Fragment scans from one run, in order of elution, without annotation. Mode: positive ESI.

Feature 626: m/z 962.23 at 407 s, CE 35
• 758.56(651)
• 899.62(1000)
• 942.51(249)

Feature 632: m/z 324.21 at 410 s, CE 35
• 268.12(346)
• 269.18(1000)

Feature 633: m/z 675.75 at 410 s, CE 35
• 499.40(675)
• 555.66(246)
• 595.71(323)
• 634.56(1000)

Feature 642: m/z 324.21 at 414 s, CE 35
• 268.11(365)
• 269.14(1000)

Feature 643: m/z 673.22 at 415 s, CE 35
• 265.02(373)
• 550.94(1000)
• 584.67(506)
• 614.92(404)
• 623.04(916)
• 628.50(403)
• 637.02(289)
• 643.38(232)
• 644.18(333)
• 654.54(320)
• 655.14(267)
• 658.63(413)

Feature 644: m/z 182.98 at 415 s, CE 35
• 141.79(1000)

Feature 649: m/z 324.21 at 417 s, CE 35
• 211.99(30)
• 268.10(1000)

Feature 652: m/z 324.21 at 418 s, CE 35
• 268.13(292)
• 269.12(1000)
• 306.94(33)

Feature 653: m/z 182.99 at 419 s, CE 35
• 141.77(1000)

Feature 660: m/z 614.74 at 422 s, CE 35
• 220.03(147)
• 283.10(122)
• 307.34(569)
• 309.47(122)
• 370.83(803)
• 399.41(122)
• 455.94(527)
• 569.08(531)
• 595.87(1000)
• 596.64(761)

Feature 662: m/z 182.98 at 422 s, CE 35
• 141.87(1000)

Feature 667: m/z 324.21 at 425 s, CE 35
• 211.97(34)
• 268.11(1000)

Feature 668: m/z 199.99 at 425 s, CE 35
• 158.89(1000)
• 181.90(66)

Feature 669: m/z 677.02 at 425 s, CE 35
• 408.56(468)
• 613.48(522)
• 640.83(526)
• 649.75(432)
• 658.68(1000)

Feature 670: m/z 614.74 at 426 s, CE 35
• 257.74(250)
• 307.25(586)
• 327.59(283)
• 333.49(408)
• 356.93(247)
• 450.54(209)
• 488.05(300)
• 532.87(786)
• 568.90(474)
• 573.03(390)
• 593.46(894)
• 597.15(337)
• 597.76(461)
• 612.90(1000)

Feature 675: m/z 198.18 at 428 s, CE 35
• 68.90(447)
• 80.88(457)
• 82.93(1000)
• 92.95(495)
• 94.97(363)
• 96.94(995)
• 99.93(246)
• 106.94(489)
• 110.94(284)
• 113.98(345)
• 120.99(563)
• 125.02(280)
• 128.00(259)
• 179.99(230)

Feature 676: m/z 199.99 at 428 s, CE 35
• 158.78(1000)
• 181.97(80)

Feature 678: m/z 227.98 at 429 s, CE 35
• 186.82(1000)

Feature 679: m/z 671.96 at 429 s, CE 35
• 252.55(397)
• 455.50(590)
• 505.77(327)
• 513.14(197)
• 626.04(1000)
• 636.03(282)
• 653.35(240)
• 655.17(314)

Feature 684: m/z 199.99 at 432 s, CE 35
• 158.85(1000)
• 181.97(77)

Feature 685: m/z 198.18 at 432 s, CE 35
• 68.84(692)
• 78.89(216)
• 80.80(344)
• 82.98(901)
• 92.86(417)
• 94.93(554)
• 96.86(1000)
• 99.97(362)
• 106.98(570)
• 111.03(349)
• 114.00(273)
• 120.92(442)
• 128.06(290)
• 135.13(228)

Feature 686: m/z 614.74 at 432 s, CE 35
• 307.34(403)
• 358.45(848)
• 456.00(470)
• 524.58(241)
• 567.83(119)
• 582.99(886)
• 584.07(384)
• 591.63(1000)
• 597.09(670)

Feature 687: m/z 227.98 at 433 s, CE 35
• 186.89(1000)
• 210.16(33)

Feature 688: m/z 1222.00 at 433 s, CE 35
• 766.01(127)
• 858.06(72)
• 866.45(91)
• 878.00(367)
• 878.83(144)
• 890.16(80)
• 977.94(292)
• 978.76(56)
• 989.83(828)
• 1009.45(58)
• 1069.91(62)
• 1090.03(1000)
• 1090.78(147)
• 1221.86(897)

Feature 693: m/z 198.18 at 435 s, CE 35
• 68.87(467)
• 80.89(438)
• 82.92(1000)
• 92.96(400)
• 94.85(410)
• 96.82(767)
• 99.94(337)
• 106.89(600)
• 110.93(371)
• 113.89(400)
• 120.97(425)
• 128.06(285)
• 134.96(190)
• 180.08(338)

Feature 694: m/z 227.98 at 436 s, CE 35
• 186.87(1000)
• 209.45(37)

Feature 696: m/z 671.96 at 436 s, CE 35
• 547.75(1000)
• 610.02(730)

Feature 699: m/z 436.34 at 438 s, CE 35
• 390.92(1000)

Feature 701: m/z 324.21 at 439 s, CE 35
• 268.11(306)
• 269.12(1000)

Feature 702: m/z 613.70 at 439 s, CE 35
• 221.19(455)
• 343.96(176)
• 455.22(266)
• 484.19(240)
• 493.27(214)
• 512.73(244)
• 513.99(181)
• 535.20(151)
• 541.90(442)
• 567.35(516)
• 570.71(1000)
• 576.20(417)
• 578.76(138)
• 590.33(260)

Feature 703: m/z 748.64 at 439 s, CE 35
• 347.34(322)
• 442.46(695)
• 621.85(535)
• 701.89(766)
• 710.48(1000)
• 726.94(768)

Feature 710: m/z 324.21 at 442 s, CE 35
• 268.10(301)
• 269.13(1000)

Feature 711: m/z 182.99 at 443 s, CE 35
• 141.81(1000)

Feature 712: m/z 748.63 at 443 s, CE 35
• 383.18(369)
• 629.62(193)
• 673.08(1000)
• 719.50(229)
• 728.81(473)
• 730.57(561)

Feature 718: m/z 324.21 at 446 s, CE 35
• 212.01(38)
• 268.10(1000)

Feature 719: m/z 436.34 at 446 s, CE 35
• 390.43(220)
• 391.05(1000)
• 395.65(45)

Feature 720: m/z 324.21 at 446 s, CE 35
• 213.04(42)
• 268.09(317)
• 269.16(1000)

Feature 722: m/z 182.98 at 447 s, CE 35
• 141.79(1000)

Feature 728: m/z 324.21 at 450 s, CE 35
• 268.09(1000)

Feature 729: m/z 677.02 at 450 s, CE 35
• 579.02(1000)
• 632.08(403)
• 641.78(508)
• 646.41(467)

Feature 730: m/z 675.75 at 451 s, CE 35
• 475.46(306)
• 583.08(594)
• 639.87(727)
• 657.64(361)
• 662.36(1000)

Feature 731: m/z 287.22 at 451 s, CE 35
• 151.29(214)
• 158.69(222)
• 174.92(435)
• 186.93(232)
• 199.14(528)
• 222.94(626)
• 225.04(849)
• 241.11(232)
• 243.08(455)
• 246.04(649)
• 257.51(264)
• 266.68(566)
• 268.91(1000)
• 270.45(207)

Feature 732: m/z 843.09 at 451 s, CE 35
• 824.80(1000)

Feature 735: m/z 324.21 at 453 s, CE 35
• 268.10(1000)

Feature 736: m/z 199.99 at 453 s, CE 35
• 158.84(1000)
• 181.99(71)

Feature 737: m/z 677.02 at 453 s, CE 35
• 656.99(441)
• 658.90(605)
• 660.36(261)
• 677.06(1000)

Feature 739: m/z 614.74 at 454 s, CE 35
• 306.72(189)
• 352.83(1000)
• 370.97(527)
• 523.55(866)
• 534.11(292)
• 542.35(164)
• 572.97(474)
• 573.94(219)
• 597.44(674)
• 614.57(149)

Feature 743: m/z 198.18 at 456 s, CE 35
• 68.86(383)
• 78.94(240)
• 80.91(575)
• 82.85(1000)
• 92.91(471)
• 94.93(444)
• 96.94(887)
• 99.94(282)
• 106.88(576)
• 110.96(521)
• 113.96(377)
• 120.93(518)
• 127.98(370)
• 180.09(335)

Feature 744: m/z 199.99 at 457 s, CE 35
• 158.81(1000)
• 181.94(80)

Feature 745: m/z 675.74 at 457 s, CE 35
• 598.91(223)
• 600.08(1000)
• 625.12(364)
• 629.44(182)
• 639.98(210)
• 657.68(263)
• 666.68(765)
• 675.57(591)

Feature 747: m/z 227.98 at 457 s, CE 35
• 186.94(1000)
• 210.11(51)

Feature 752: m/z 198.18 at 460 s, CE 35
• 68.85(604)
• 71.92(291)
• 80.82(781)
• 82.92(1000)
• 92.96(451)
• 94.96(661)
• 96.89(764)
• 99.83(481)
• 106.98(721)
• 110.91(552)
• 113.98(405)
• 121.00(689)
• 127.98(321)
• 180.16(393)

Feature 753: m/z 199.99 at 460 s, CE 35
• 158.86(1000)
• 181.99(75)

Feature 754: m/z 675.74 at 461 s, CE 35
• 225.04(282)
• 263.05(282)
• 547.79(359)
• 616.85(1000)
• 635.24(929)
• 646.19(437)
• 661.82(821)
• 675.45(515)

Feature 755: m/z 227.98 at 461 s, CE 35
• 186.90(1000)
• 210.13(32)

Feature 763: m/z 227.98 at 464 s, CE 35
• 186.82(1000)

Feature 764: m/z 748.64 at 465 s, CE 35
• 674.79(358)
• 683.56(1000)
• 689.20(192)
• 705.27(416)
• 718.54(315)
• 729.80(566)
• 730.80(386)

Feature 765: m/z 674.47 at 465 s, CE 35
• 366.89(190)
• 431.45(452)
• 500.68(929)
• 505.71(1000)
• 614.57(361)
• 628.04(602)
• 629.47(640)
• 633.67(854)

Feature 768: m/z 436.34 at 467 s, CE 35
• 148.98(44)
• 390.88(1000)
• 418.83(36)

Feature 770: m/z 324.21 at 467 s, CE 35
• 268.21(311)
• 269.20(1000)

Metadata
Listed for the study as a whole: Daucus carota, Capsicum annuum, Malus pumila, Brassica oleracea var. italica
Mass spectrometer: LTQ-FT (Thermo Fisher Scientific)
Sample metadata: tissue: shoot; organism: Spinacia oleracea; isolate: KDRI2022_SE62_KP013
Dataset: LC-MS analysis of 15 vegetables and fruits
